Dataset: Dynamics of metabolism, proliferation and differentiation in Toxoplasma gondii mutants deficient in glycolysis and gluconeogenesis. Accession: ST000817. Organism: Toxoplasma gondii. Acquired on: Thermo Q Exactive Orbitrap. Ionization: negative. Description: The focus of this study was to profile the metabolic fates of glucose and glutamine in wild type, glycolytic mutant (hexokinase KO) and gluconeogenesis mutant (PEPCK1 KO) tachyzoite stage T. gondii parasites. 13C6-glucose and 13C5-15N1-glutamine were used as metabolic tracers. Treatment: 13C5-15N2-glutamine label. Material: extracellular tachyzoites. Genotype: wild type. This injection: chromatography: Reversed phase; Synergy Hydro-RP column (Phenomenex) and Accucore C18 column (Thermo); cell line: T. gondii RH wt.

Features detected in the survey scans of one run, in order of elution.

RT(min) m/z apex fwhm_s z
18.14 437.268 1.0e5 25 1
18.14 523.289 5.1e4 17 -
18.14 321.211 4.8e4 20 -
18.14 817.523 3.9e4 9 -
18.15 888.570 1.9e5 17 1
18.15 863.565 1.8e5 18 -
18.15 762.539 1.4e5 18 1
18.15 804.577 1.1e5 18 -
18.15 837.542 9.7e4 22 -
18.15 500.853 9.4e4 13 -
18.15 733.504 8.4e4 17 -
18.15 374.328 6.8e4 18 -
18.15 478.295 4.3e4 20 -
18.15 833.612 4.0e4 17 -
18.15 157.011 6.4e4 32 -
18.15 912.571 3.7e4 16 -
18.16 491.935 1.1e5 14 -
18.16 345.930 1.1e5 27 -
18.16 559.922 8.1e4 12 -
18.16 621.336 4.6e4 10 -
18.16 879.597 4.1e4 13 -
18.16 724.875 3.4e4 9 -
18.16 151.996 1.9e5 28 -
18.16 773.535 1.7e5 22 -
18.16 864.570 9.7e4 16 -
18.16 308.916 9.3e4 16 -
18.16 953.539 8.6e4 14 -
18.16 845.677 6.1e4 16 -
18.16 617.881 5.2e4 16 -
18.16 512.879 5.0e4 14 -
18.16 626.557 5.8e4 17 -
18.16 444.891 5.5e4 13 -
18.16 435.252 5.5e4 23 -
18.16 714.846 4.1e4 12 -
18.16 955.552 4.1e4 10 -
18.16 409.237 3.7e4 22 -
18.16 853.579 3.5e4 4 -
18.17 113.988 7.8e4 16 -
18.17 704.817 3.4e4 10 -
18.18 600.325 2.1e5 23 -
18.18 509.289 1.8e5 21 -
18.18 510.882 1.5e5 12 -
18.18 786.531 6.9e4 16 -
18.18 456.238 1.9e5 17 1
18.18 850.561 1.5e5 19 -
18.18 830.593 1.2e5 17 1
18.19 729.625 3.8e4 12 -
18.19 634.335 2.2e5 14 -
18.19 862.555 2.0e5 18 -
18.19 667.309 6.8e4 14 -
18.19 814.562 4.6e4 14 -
18.19 865.576 4.1e4 17 -
18.20 787.553 6.6e4 16 -
18.20 129.018 5.5e4 1 -
18.20 903.523 4.9e4 14 1
18.20 172.957 4.1e4 21 -
18.20 442.895 1.7e5 15 -
18.20 298.888 7.7e4 24 -
18.20 878.593 6.9e4 12 -
18.20 601.329 5.1e4 18 -
18.20 624.306 4.4e4 13 -
18.20 810.528 4.1e4 16 -
18.20 524.301 1.2e5 20 -
18.20 954.543 5.2e4 16 -
18.21 635.338 7.1e4 13 -
18.21 858.680 6.9e4 17 -
18.21 854.593 5.6e4 21 -
18.21 594.379 5.4e4 18 -
18.21 751.540 4.9e4 19 -
18.21 828.577 3.4e4 15 -
18.22 432.866 8.0e4 18 -
18.22 803.565 7.1e4 18 -
18.22 376.903 5.7e4 14 -
18.22 129.975 5.1e4 19 -
18.22 826.562 4.3e4 15 -
18.22 469.215 3.9e4 7 -
18.22 465.319 3.6e4 24 -
18.22 846.680 3.5e4 14 -
18.22 522.285 1.4e5 25 -
18.22 831.661 8.6e4 18 1
18.22 851.565 8.0e4 18 1
18.22 288.859 5.2e4 24 -
18.22 638.826 3.8e4 11 -
18.23 788.548 1.1e5 18 1
18.23 702.323 5.9e4 11 -
18.23 492.347 3.4e4 18 -
18.24 802.562 1.4e5 18 -
18.24 857.677 1.2e5 19 -
18.24 805.581 5.2e4 16 -
18.24 636.351 4.4e4 12 -
18.24 536.301 3.9e4 21 -
18.25 832.608 6.9e4 18 -
18.25 557.322 4.3e4 16 -
18.25 287.039 4.2e4 27 -
18.25 725.315 4.1e4 8 2
18.26 859.690 7.1e4 10 -
18.26 597.306 5.0e4 20 -
18.27 558.315 4.1e4 17 -
18.28 394.891 3.5e4 10 -
18.32 396.891 4.6e4 12 -
